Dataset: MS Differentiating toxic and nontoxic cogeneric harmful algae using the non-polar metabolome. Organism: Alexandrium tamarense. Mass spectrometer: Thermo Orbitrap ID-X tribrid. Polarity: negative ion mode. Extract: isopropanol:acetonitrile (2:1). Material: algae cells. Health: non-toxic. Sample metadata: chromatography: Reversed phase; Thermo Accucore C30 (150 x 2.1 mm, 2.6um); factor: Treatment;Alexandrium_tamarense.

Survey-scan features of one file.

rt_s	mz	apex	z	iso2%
154	667.422	1.3e5	1	-
154	650.463	1.3e5	-	-
154	1109.492	9.7e4	-	-
154	999.513	9.4e4	1	-
154	1711.959	8.6e4	-	-
154	485.433	7.9e4	-	-
154	327.254	7.3e4	-	-
155	684.451	4.0e5	1	-
155	990.506	2.1e5	1	-
155	685.407	1.7e5	-	-
155	919.547	1.3e5	1	-
155	978.531	1.2e5	-	-
155	869.574	1.2e5	1	-
155	505.337	1.1e5	-	-
155	1970.024	9.9e4	1	76
155	669.437	9.0e4	-	-
155	709.432	8.1e4	-	-
155	467.014	7.7e4	-	-
155	742.467	7.6e4	-	-
155	509.369	7.3e4	-	-
155	927.512	4.6e5	1	-
155	1856.031	3.1e5	1	103
155	872.534	2.8e5	1	-
155	1685.941	2.3e5	1	71
155	911.586	1.7e5	-	-
155	681.412	1.4e5	-	-
155	927.494	1.4e5	-	-
155	641.381	1.3e5	-	-
155	681.458	1.2e5	-	-
155	653.381	1.1e5	-	-
155	1091.578	9.8e4	1	-
155	785.506	8.4e4	-	-
155	895.551	8.0e4	-	-
155	581.022	7.4e4	-	-
156	977.600	3.6e5	1	26
156	655.421	2.8e5	1	-
156	854.564	1.2e5	-	-
156	890.601	9.2e4	-	-
156	573.355	3.7e5	1	-
156	619.345	3.6e5	1	-
156	810.516	1.6e5	-	-
156	1033.575	1.2e5	1	-
156	831.490	1.2e5	-	-
156	543.316	1.1e5	-	-
156	896.590	9.8e4	-	-
156	881.510	7.6e4	-	-
156	929.597	7.4e4	-	-
156	623.370	7.2e4	-	-
157	767.451	4.2e5	1	-
157	475.328	3.4e5	1	-
157	1162.920	1.9e5	1	-
157	786.449	8.7e4	-	-
158	1905.053	4.3e5	-	-
158	375.315	2.8e5	-	-
158	499.322	2.2e5	-	-
158	1009.208	2.0e5	-	-
158	477.344	1.9e5	-	-
158	1859.043	1.4e5	-	-
158	156.981	1.4e5	-	-
158	453.331	9.9e4	-	-
158	231.932	8.6e4	-	-
158	912.589	8.4e4	-	-
158	729.178	2.3e5	1	-
158	773.448	1.6e5	-	-
159	1014.535	3.4e5	1	-
159	992.522	4.6e5	1	-
159	966.917	2.3e5	-	-
159	930.516	2.2e5	-	-
159	984.261	2.2e5	-	-
159	255.233	1.7e5	-	-
159	985.278	1.5e5	-	-
159	673.344	1.1e5	-	-
159	967.908	1.1e5	-	-
159	244.011	9.0e4	-	-
159	992.492	8.5e4	-	-
160	1185.768	2.3e5	-	-
160	888.570	2.0e5	-	-
160	899.586	1.7e5	-	-
160	890.531	1.3e5	1	-
160	959.005	1.3e5	-	-
160	686.410	8.5e4	-	-
160	173.435	3.3e5	-	-
160	721.420	2.7e5	-	-
160	929.511	2.3e5	-	-
160	597.391	1.9e5	-	-
160	905.531	1.1e5	-	-
160	755.474	9.8e4	-	-
161	173.436	2.7e5	-	-
161	837.548	2.0e5	1	-
161	902.549	1.8e5	-	-
161	981.582	2.2e5	1	-
161	854.583	1.9e5	-	-
161	1975.059	1.2e5	-	-
161	672.488	1.1e5	-	-
161	1851.220	9.7e4	-	-
161	1003.528	8.5e4	-	-
161	748.429	8.4e4	-	-
161	1017.543	8.0e4	-	-
162	465.305	3.2e5	1	-
162	769.466	3.0e5	1	-
